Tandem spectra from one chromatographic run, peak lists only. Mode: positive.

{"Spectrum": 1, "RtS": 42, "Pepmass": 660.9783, "mzs": [125.0306,131.9550,269.9210,351.8726,365.9023,368.7822,416.8687,421.9359,470.9661,478.0019,511.1252,555.7617,555.9623,563.5908,614.0977,622.0456,641.4933,660.9876], "intensities": [57,47,38,33,73,28,30,48,33,37,37,33,57,40,33,50,53,100]}

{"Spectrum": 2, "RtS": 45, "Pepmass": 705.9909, "mzs": [84.9603,87.0903,173.0298,188.0224,225.0187,288.9355,339.2084,602.0355,603.0065,603.0348,604.0250,610.9017,622.0330,631.8066,641.0081,644.0059,645.0173,663.6588], "intensities": [10,5,7,7,6,6,7,13,6,8,6,6,9,6,6,100,14,6]}

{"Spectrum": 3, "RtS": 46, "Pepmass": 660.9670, "mzs": [395.7867,407.8680,413.9792,420.9041,440.8401,442.0251,475.9938,480.3947,522.8997,576.7722,584.0288,591.7540,602.0099,602.9135,640.9963,644.3104,651.0311,657.0190], "intensities": [70,50,65,82,40,80,100,75,42,55,53,45,53,65,53,65,75,47]}

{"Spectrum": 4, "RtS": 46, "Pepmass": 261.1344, "mzs": [101.9481,124.0887,200.1391,234.9567,236.9825,261.1327], "intensities": [9,11,10,7,6,100]}

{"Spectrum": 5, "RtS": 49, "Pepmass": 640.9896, "mzs": [165.9418,166.9063,229.9381,252.9313,352.9568,353.9556,388.3490,391.0053,415.1121,417.9715,461.1363,467.2856,517.8496,594.0930,602.0213,603.0142,611.1151,615.9061], "intensities": [12,22,15,27,17,18,18,17,14,18,15,12,18,18,100,29,26,13]}

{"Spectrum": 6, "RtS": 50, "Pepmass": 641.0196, "mzs": [248.9855,311.9485,358.0694,393.8566,412.8738,454.9546,499.7903,527.3677,538.0062,540.3500,540.9966,541.9619,579.6424,582.0091,602.0103,603.0366,617.9947,622.0075], "intensities": [43,59,39,41,43,48,41,44,61,52,46,50,48,50,100,87,46,46]}

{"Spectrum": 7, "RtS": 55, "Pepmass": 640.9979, "mzs": [271.9679,286.9323,333.9021,375.9511,430.8126,440.0590,449.9833,456.2058,466.8034,490.0176,518.9722,533.2136,562.0079,591.9453,602.0233,616.7845,617.9798,641.0070], "intensities": [17,14,17,14,15,23,21,16,22,27,26,14,14,24,51,23,18,100]}

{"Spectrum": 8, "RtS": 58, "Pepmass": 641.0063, "mzs": [185.9479,248.9124,286.9366,318.9490,331.9543,348.8390,445.3432,456.0009,456.6855,544.8336,561.8723,577.0928,590.7020,596.8771,602.0288,634.8165,637.9671,641.0046], "intensities": [15,9,11,11,13,18,15,11,18,16,12,10,14,11,55,11,15,100]}

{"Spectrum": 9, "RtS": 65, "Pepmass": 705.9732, "mzs": [86.0917,227.9316,235.9200,345.7390,381.8314,466.2279,483.9858,534.9255,559.0984,582.0250,584.7205,600.8371,602.0204,619.1606,644.0104,645.0159,703.9986,705.9828], "intensities": [6,5,5,9,5,7,5,5,5,16,6,5,18,5,100,6,8,71]}

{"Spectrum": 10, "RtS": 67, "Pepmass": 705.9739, "mzs": [263.9509,271.9959,289.9789,367.2455,393.9787,517.0330,522.9158,586.0333,602.0209,602.0856,622.0320,636.8109,644.0059,645.0089,680.7137,685.9636,702.3520,705.9771], "intensities": [6,6,5,7,8,6,6,5,11,7,11,8,82,16,5,7,5,100]}

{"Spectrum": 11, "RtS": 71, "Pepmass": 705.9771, "mzs": [84.9113,112.9889,168.0001,252.9280,287.9425,288.9935,331.9561,458.0211,471.9291,601.9399,602.0362,603.0657,644.0133,644.0947,665.9849,685.9611,686.9671,705.9776], "intensities": [6,6,7,6,5,6,6,6,7,7,15,7,85,6,7,10,7,100]}

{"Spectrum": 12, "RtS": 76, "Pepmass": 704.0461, "mzs": [246.0150,254.9242,313.0146,457.9868,477.9875,569.8047,602.0195,603.0286,615.0186,621.0040,644.0128,644.1190,645.0146,666.8884,685.9745,702.0920], "intensities": [4,5,5,4,9,4,12,5,7,4,100,5,13,4,5,5]}

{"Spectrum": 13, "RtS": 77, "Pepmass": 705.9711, "mzs": [86.0948,204.9783,231.8891,347.9495,394.9556,400.8082,456.9072,467.9790,531.9733,544.9226,582.0098,602.0247,622.0579,644.0067,645.0043,684.4568,686.9944,705.9808], "intensities": [6,7,8,8,6,10,8,8,7,9,13,24,7,100,34,7,7,98]}

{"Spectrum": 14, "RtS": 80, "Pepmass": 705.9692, "mzs": [88.1164,204.9794,232.8572,245.9104,302.9406,415.0587,435.9683,521.0864,543.0018,562.0159,571.2055,602.0231,617.9554,622.0308,644.0088,645.0081,673.3057,685.9839], "intensities": [10,7,11,8,8,7,8,8,9,7,7,38,8,14,100,21,7,9]}

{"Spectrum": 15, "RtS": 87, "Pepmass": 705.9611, "mzs": [247.9344,265.9349,291.9423,318.9353,388.9125,431.9250,455.9902,523.8694,563.9472,588.9095,602.0176,603.0345,639.8824,644.0135,657.9830,685.9789,698.8369,703.9763], "intensities": [7,7,8,10,7,8,8,7,13,8,29,7,8,100,8,20,10,11]}

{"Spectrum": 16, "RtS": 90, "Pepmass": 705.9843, "mzs": [194.1870,261.0958,309.9640,397.0318,473.9302,561.6977,582.0065,601.9288,602.0094,602.0449,621.4382,644.0103,645.0150,645.9539,646.0133,685.9700,688.0248,705.9855], "intensities": [13,9,9,15,10,8,8,10,12,18,9,100,13,8,8,10,10,66]}

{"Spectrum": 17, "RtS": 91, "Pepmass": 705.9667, "mzs": [174.8806,191.9474,303.9565,327.9561,353.9493,367.9700,453.9884,476.9793,494.7794,518.0090,541.9955,565.9558,582.0134,602.0123,644.0121,645.0132,685.9820,686.4952], "intensities": [10,16,11,9,9,10,9,11,9,9,15,10,15,33,100,23,10,9]}

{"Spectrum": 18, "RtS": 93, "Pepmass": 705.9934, "mzs": [183.8971,212.9155,245.9104,248.9221,269.9622,285.9500,314.9560,373.9613,386.8887,472.8543,576.8217,602.0284,619.0295,637.9847,642.7640,643.7878,644.0056,705.9853], "intensities": [8,8,9,9,9,11,10,8,10,11,10,19,8,9,11,11,100,94]}

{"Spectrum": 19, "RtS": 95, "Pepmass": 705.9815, "mzs": [83.0155,186.9608,246.9262,360.8820,391.9749,471.9247,517.9917,574.7283,582.0141,602.0193,622.0469,643.9456,644.0093,644.9656,645.0132,685.9877,705.9826], "intensities": [5,5,7,4,6,5,4,4,6,16,5,10,100,4,7,5,79]}

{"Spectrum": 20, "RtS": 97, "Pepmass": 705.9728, "mzs": [87.0943,223.8934,269.9337,373.9611,374.9456,395.9617,435.9786,492.7549,518.0086,519.9854,541.0134,602.0193,622.0356,641.0242,644.0119,645.0172,645.9998,705.9767], "intensities": [9,5,5,6,6,6,8,5,5,5,5,19,7,5,100,21,5,77]}

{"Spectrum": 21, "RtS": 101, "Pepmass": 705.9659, "mzs": [102.9729,183.9554,206.9336,305.9956,445.1230,579.3322,602.0214,603.0062,622.0300,625.0051,643.9186,644.0084,645.0014,652.4825,657.9577,662.0092,677.9940,705.9740], "intensities": [6,9,7,7,6,6,35,6,12,8,5,100,16,7,8,7,10,67]}

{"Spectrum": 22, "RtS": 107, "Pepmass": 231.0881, "mzs": [89.0570,145.9359,158.0119,163.0053,197.1176,205.0058,206.8793,215.1249], "intensities": [82,73,95,86,86,91,100,95]}

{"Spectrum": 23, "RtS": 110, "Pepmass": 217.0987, "mzs": [89.9410,93.0726,144.0009,160.9865,162.0046,176.9266,176.9834,192.9718,194.9567], "intensities": [46,100,56,46,60,65,53,58,86]}

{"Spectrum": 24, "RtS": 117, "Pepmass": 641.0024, "mzs": [80.9452,210.9125,268.9313,273.9444,317.0571,398.8383,417.9697,477.9990,522.0102,548.6874,568.1570,584.4387,601.5653,601.8226,602.0300,608.7479,618.9615,640.9932], "intensities": [22,19,18,29,27,17,19,17,18,24,16,22,25,25,80,22,18,100]}

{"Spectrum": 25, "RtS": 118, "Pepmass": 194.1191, "mzs": [93.0691,99.9808,132.1052,133.0849,135.0438,136.0424,139.0717,153.0951,161.9324,170.9685,179.1782,182.9532,194.1188], "intensities": [7,11,10,5,8,6,5,6,7,7,5,5,100]}

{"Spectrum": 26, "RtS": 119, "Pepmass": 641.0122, "mzs": [233.0060,243.9426,348.1353,374.0754,442.7775,458.9437,458.9868,511.3629,518.0126,543.4870,544.9512,582.0382,599.2662,599.9539,602.0078,603.0358,634.7903,641.0084], "intensities": [12,11,14,12,12,11,15,15,12,12,13,16,13,20,29,13,12,100]}

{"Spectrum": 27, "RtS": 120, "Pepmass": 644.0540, "mzs": [227.8979,240.0015,264.9247,274.9354,313.2012,338.0161,352.9719,477.1537,477.9857,480.0001,517.9931,565.0535,582.0334,601.9393,602.0327,622.0300,641.0070,642.4855], "intensities": [15,14,15,17,13,16,13,14,15,13,13,17,21,14,70,13,100,15]}

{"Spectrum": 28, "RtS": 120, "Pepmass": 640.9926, "mzs": [159.0086,229.9309,243.9421,254.9276,327.8555,353.9167,426.9219,460.9619,522.1234,538.0312,540.0124,545.8000,596.7921,602.0248,603.0270,617.9650,620.0555,637.9818], "intensities": [37,36,37,36,46,37,36,37,37,50,54,39,41,100,43,59,46,71]}

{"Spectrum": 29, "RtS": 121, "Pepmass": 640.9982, "mzs": [213.0465,229.9483,247.9348,267.9374,307.9514,334.9077,340.2936,460.9858,481.9793,530.8705,540.0273,562.0060,582.0175,598.8010,602.0265,606.8916,619.9626,641.0042], "intensities": [6,7,12,9,8,8,8,7,10,7,10,7,12,7,22,10,17,100]}

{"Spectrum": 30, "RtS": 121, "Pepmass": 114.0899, "mzs": [90.9449,100.9418,108.9560,114.0913], "intensities": [12,6,10,100]}

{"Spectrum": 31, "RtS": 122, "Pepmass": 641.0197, "mzs": [125.9871,188.9825,280.9312,316.0773,318.9581,331.0112,331.9497,336.9540,351.9650,377.8113,415.9677,476.0038,518.8423,532.9332,562.0269,601.9564,602.0289,641.0234], "intensities": [41,32,38,43,31,62,35,32,50,32,31,31,30,51,31,30,72,100]}

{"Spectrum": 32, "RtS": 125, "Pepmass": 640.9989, "mzs": [186.9648,191.9617,207.9765,296.9524,309.9852,332.9969,425.0942,437.9671,455.9917,517.7563,542.2516,581.9749,582.0145,599.9764,602.0334,603.0437,606.4200,641.0040], "intensities": [15,17,17,16,12,13,19,12,13,19,14,14,25,22,22,15,14,100]}

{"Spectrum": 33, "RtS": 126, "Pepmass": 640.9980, "mzs": [176.9567,184.9694,232.9255,246.9197,270.9169,331.9641,343.7481,379.7671,426.9586,439.9779,541.9951,569.9663,573.4849,580.7877,602.0178,602.8663,602.9728,637.9749], "intensities": [18,17,20,22,17,26,31,22,23,18,24,21,31,27,100,23,21,21]}

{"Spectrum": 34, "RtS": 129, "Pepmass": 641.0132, "mzs": [147.9483,209.0096,211.9081,270.9173,281.3237,289.1894,313.9486,330.9412,333.8967,412.7255,439.9735,493.1300,503.0477,582.0200,602.0128,603.0267,617.9652,637.9602], "intensities": [31,40,30,26,47,36,26,34,26,28,41,29,29,56,100,37,29,29]}

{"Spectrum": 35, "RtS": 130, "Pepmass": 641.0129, "mzs": [229.9256,254.9315,269.0012,279.0714,316.8575,344.8928,351.9624,416.0440,416.9750,435.3322,497.9996,540.9988,559.6429,579.9319,582.0056,602.0162,603.0018,641.0176], "intensities": [25,22,26,22,28,29,18,22,18,25,18,23,22,18,21,100,20,90]}

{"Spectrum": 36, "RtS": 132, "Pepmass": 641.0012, "mzs": [169.9583,184.9658,213.9196,284.9365,368.9491,386.9822,455.9471,482.2070,516.8140,542.0086,577.7701,582.0147,590.8679,602.0275,620.9869,622.0357,636.3848,641.0049], "intensities": [13,14,14,9,9,16,11,13,11,10,12,26,10,44,12,12,10,100]}

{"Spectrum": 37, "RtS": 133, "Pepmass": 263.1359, "mzs": [136.9324,154.9397,180.9475,261.1312,263.1398], "intensities": [5,10,5,100,53]}

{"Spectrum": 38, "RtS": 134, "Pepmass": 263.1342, "mzs": [172.9955,187.0753,203.1153,217.0763,219.1720,226.9695,245.9296,261.1296,263.1378], "intensities": [8,5,5,5,5,6,8,100,40]}

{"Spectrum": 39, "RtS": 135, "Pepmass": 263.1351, "mzs": [84.9418,134.0633,149.0398,182.9344,205.9491,253.0275,261.1300], "intensities": [25,18,16,14,35,18,100]}

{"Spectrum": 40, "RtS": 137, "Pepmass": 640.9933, "mzs": [167.0866,167.9377,260.9196,290.9236,293.8603,307.9946,340.9744,342.9232,378.9498,455.9854,513.9480,517.9899,519.9902,562.0047,580.2354,597.9628,602.0204,603.0121], "intensities": [16,15,17,16,18,16,21,15,24,24,15,27,21,26,29,18,100,20]}

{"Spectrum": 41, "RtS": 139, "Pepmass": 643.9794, "mzs": [112.0434,269.9691,306.9478,374.9420,375.9597,394.9903,441.1584,445.1712,450.8141,453.9949,476.0294,519.0658,521.9391,542.0023,582.0229,602.0137,641.0031,641.2325], "intensities": [24,20,16,21,26,18,24,17,20,24,25,17,23,30,24,100,90,22]}

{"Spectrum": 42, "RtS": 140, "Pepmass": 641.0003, "mzs": [204.9784,218.0757,278.9478,288.9373,305.7943,309.9500,311.9550,446.9447,457.9978,467.0103,478.0292,493.8378,530.8886,552.8304,562.0374,595.9650,602.0220,622.0219], "intensities": [36,22,22,32,20,25,24,19,27,22,21,25,21,20,23,36,100,23]}

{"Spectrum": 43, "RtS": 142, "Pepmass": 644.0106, "mzs": [244.9341,250.9922,289.9450,373.8524,446.1440,480.0021,518.0465,576.5403,582.0979,589.7094,602.0238,603.0238,631.1848,637.9657,641.0031,641.4932,642.0144,644.0123], "intensities": [5,5,5,4,9,5,5,6,5,5,16,12,5,5,33,9,6,100]}

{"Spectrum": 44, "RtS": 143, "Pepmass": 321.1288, "mzs": [160.0265,177.0041,187.0335,207.0557,210.8799,211.0443,218.9997,251.0720,261.0707,261.1038,261.1297,279.1220,313.9903,319.0493,319.1369], "intensities": [4,4,7,6,4,4,6,6,4,7,11,4,5,5,100]}

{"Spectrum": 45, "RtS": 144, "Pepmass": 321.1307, "mzs": [261.1369,319.1359,321.1287], "intensities": [5,100,13]}

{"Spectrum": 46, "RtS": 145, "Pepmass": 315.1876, "mzs": [87.0453,89.0617,103.0366,173.9489,177.0857,177.1150,191.0936,209.1050,216.1218,219.0273,251.1487,262.8913,269.1545,270.1653,275.2024,279.1361,297.1532,298.1636], "intensities": [14,14,34,8,6,21,11,10,20,8,8,7,8,8,6,7,100,10]}

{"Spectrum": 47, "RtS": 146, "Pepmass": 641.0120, "mzs": [223.1459,246.0707,272.9451,287.9519,323.0815,355.2034,366.4460,382.9747,417.8843,466.0264,514.8064,534.3427,540.0034,557.7365,560.3162,602.0248,624.0372,641.0084], "intensities": [21,20,20,23,24,30,32,24,19,21,26,21,20,20,20,89,20,100]}

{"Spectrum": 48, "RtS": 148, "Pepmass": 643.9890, "mzs": [248.9184,248.9835,266.9222,299.9868,305.8872,318.9213,350.9462,352.8249,383.8962,500.9758,531.9682,582.0113,582.1610,589.8038,597.1807,602.0175,641.0002,641.4860], "intensities": [18,19,20,41,19,33,21,22,19,19,19,21,19,26,19,40,100,24]}

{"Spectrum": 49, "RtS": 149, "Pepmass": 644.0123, "mzs": [287.9418,292.9463,325.3887,331.9600,360.9916,365.1812,491.2671,539.9826,541.9924,582.0175,585.0959,595.3649,602.0231,617.9676,631.5325,641.0054,641.5010,644.0137], "intensities": [8,7,7,10,8,7,8,7,8,9,8,8,36,8,10,22,7,100]}

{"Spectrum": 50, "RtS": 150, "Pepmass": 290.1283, "mzs": [116.0046,142.9993,147.1176,189.0417,243.0063,245.9653,261.0363,287.0251,290.1260], "intensities": [41,33,39,45,39,73,39,41,100]}

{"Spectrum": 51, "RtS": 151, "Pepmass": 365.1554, "mzs": [89.0559,130.0622,137.9681,177.1073,227.1664,299.9968,323.9422,348.0988,363.1606,365.1558], "intensities": [5,6,10,5,6,4,4,5,100,82]}

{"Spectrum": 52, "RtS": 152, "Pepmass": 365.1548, "mzs": [305.1580,339.2246,363.1626,365.1565], "intensities": [15,4,100,68]}

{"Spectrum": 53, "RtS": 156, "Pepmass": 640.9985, "mzs": [212.9210,215.9706,288.9275,297.0068,336.9743,351.9576,357.9901,435.9816,436.9812,558.0187,575.0261,582.0226,583.5889,601.9519,602.0158,603.0477,615.5764,641.0016], "intensities": [21,20,19,17,15,19,19,16,17,19,18,49,17,22,64,17,24,100]}

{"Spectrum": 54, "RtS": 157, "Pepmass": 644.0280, "mzs": [187.1491,215.0049,271.9253,327.9759,356.1957,362.9547,382.0628,401.0391,419.8984,462.1028,471.0342,507.1268,513.2521,542.0139,601.9583,602.0231,641.0028,641.4996], "intensities": [19,22,19,22,22,22,32,22,20,20,24,23,20,19,22,100,98,19]}

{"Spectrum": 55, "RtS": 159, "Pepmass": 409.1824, "mzs": [133.9759,173.0771,174.1104,187.0579,196.9853,270.9952,331.9472,339.2239,355.1834,384.8280,389.7169,399.0179,407.1274,407.1904,409.1829], "intensities": [4,4,5,4,5,4,6,6,5,4,4,5,7,85,100]}

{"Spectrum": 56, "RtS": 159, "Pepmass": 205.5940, "mzs": [117.0013,136.9476,139.0553,145.0153,149.1137,154.8441,161.0621,163.0311,176.9245,181.0337,183.0786,186.9985,189.0445], "intensities": [25,28,45,33,39,36,100,44,34,67,84,31,39]}

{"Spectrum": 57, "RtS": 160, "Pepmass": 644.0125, "mzs": [203.9657,212.9764,270.9726,280.8752,298.9883,315.0013,329.9608,336.9196,393.9719,418.9731,424.9030,439.0595,462.9427,559.9361,602.0206,641.0016,641.4886,644.0165], "intensities": [7,7,9,7,8,9,10,8,7,9,8,7,9,7,22,44,8,100]}

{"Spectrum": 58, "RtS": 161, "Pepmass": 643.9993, "mzs": [163.0140,248.9226,260.9536,335.9330,379.1579,395.9570,417.0043,463.0364,464.9065,577.9669,602.0201,603.0329,606.0302,622.0430,628.3880,641.0054,641.4990,642.0071], "intensities": [21,14,20,15,23,18,17,20,16,34,64,20,15,22,21,100,17,15]}

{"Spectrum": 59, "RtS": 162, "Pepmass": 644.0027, "mzs": [95.0508,165.0279,187.9657,209.0421,262.9387,280.8865,307.9615,344.9980,354.8945,359.2516,538.0103,559.0573,602.0161,602.7192,603.0187,617.9730,640.9999,644.0123], "intensities": [11,8,8,7,6,6,7,13,6,6,7,6,12,7,16,8,36,100]}

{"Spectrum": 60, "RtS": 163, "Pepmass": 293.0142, "mzs": [81.0712,98.9837,118.9200,123.1136,130.0803,140.9952,150.9364,151.0963,209.0647,221.1076,268.0150,271.0199,274.0120,287.9757,293.0149], "intensities": [9,6,7,7,7,8,5,9,5,7,10,5,9,6,100]}

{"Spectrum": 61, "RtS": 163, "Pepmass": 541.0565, "mzs": [156.0110,271.0310,272.0344,273.0312], "intensities": [47,100,15,9]}

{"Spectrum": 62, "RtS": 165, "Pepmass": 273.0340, "mzs": [92.0500,93.0532,108.0429,109.0460,116.0273,156.0111,157.0139,158.0088,271.0290], "intensities": [15,11,33,5,7,100,38,24,30]}

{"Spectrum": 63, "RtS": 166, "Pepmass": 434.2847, "mzs": [89.0595,133.0852,177.1111,221.1400,327.2001,415.2538,416.2574,417.2583,432.2807], "intensities": [29,33,19,7,5,100,25,5,24]}

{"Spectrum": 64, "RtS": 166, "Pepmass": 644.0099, "mzs": [129.0559,212.9800,254.9159,310.9998,361.1054,517.4020,540.0071,569.3149,582.0184,602.0176,603.0143,618.9851,627.2893,630.3068,641.0022,641.0577,641.5047,644.0098], "intensities": [9,9,9,9,10,11,13,12,17,21,16,10,17,10,52,14,10,100]}

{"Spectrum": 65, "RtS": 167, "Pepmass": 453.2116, "mzs": [142.0575,231.0770,377.2637,394.2195,451.2181,453.2087], "intensities": [4,4,5,12,100,68]}

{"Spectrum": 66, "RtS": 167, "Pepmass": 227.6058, "mzs": [131.1276,131.9721,139.0486,140.9285,146.9665,159.9720,161.0655,161.1103,181.9574,183.0751,185.0884,189.0448,202.0352,203.1569,204.0771,205.0921,207.0499,215.0649], "intensities": [28,19,34,22,22,20,25,19,25,19,22,20,18,32,22,100,22,18]}

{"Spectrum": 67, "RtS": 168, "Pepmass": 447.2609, "mzs": [87.0414,89.0607,103.0373,131.0726,133.0853,175.0955,177.1091,193.0860,251.1483,299.0698,383.2329,393.2105,411.2195,412.2356,429.2314,430.2273,431.2405,447.2625], "intensities": [18,14,42,6,40,9,8,8,6,8,9,24,9,6,100,38,9,16]}

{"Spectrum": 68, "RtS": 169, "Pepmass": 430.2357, "mzs": [89.0577,90.0572,103.0395,119.0713,131.0690,133.0882,147.0648,149.0179,161.0050,177.1116,202.8816,212.9203,221.1328,285.0211,415.1741,415.2553,416.2527,417.9131], "intensities": [37,7,42,6,13,22,8,5,5,22,9,6,13,6,7,100,21,5]}

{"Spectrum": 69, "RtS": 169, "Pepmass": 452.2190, "mzs": [204.9843,214.9697,246.0116,253.0054,302.9935,329.9571,337.2025,356.2194,357.0020,393.2109,394.9286,408.9445,416.9656,436.2487,448.2424,450.2120,452.2157], "intensities": [6,11,9,10,5,5,8,11,7,57,6,10,5,10,6,5,100]}

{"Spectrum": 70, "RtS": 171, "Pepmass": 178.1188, "mzs": [91.0565,118.0580,119.0481,120.0545,146.9929,149.0098,155.9724], "intensities": [32,27,100,25,25,30,39]}

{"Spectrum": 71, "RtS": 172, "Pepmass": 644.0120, "mzs": [89.0585,208.9790,246.1638,294.9036,298.9882,330.0934,476.5192,539.1157,581.0923,594.9843,602.0092,622.0358,640.8051,640.9963,641.5003,642.0042,642.0742,644.0131], "intensities": [5,4,5,6,5,5,5,5,5,4,11,5,6,25,10,5,4,100]}

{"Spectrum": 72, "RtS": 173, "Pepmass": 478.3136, "mzs": [89.0598,133.0852,177.1126,221.1384,459.2795,460.2837,461.2874,476.3064], "intensities": [38,34,20,6,100,21,5,47]}

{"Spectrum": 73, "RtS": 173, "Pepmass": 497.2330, "mzs": [265.9351,313.2137,436.4738,437.2349,439.9957,465.1987,471.8660,492.4867,495.2435,497.2382], "intensities": [4,4,4,16,4,4,4,4,93,100]}

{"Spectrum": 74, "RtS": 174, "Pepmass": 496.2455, "mzs": [174.0196,220.9285,351.3837,372.9854,393.2248,419.1377,429.8430,436.1430,437.1989,437.2386,438.2438,456.3279,456.9747,479.4437,494.1110,494.3512,496.2456], "intensities": [5,4,4,4,5,6,6,4,6,43,14,7,6,7,4,3,100]}

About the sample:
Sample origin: Homo sapiens
MS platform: maXis
Study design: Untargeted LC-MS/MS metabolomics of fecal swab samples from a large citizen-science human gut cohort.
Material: feces
Extract: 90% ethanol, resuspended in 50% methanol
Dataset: AmericanGut3K dataset
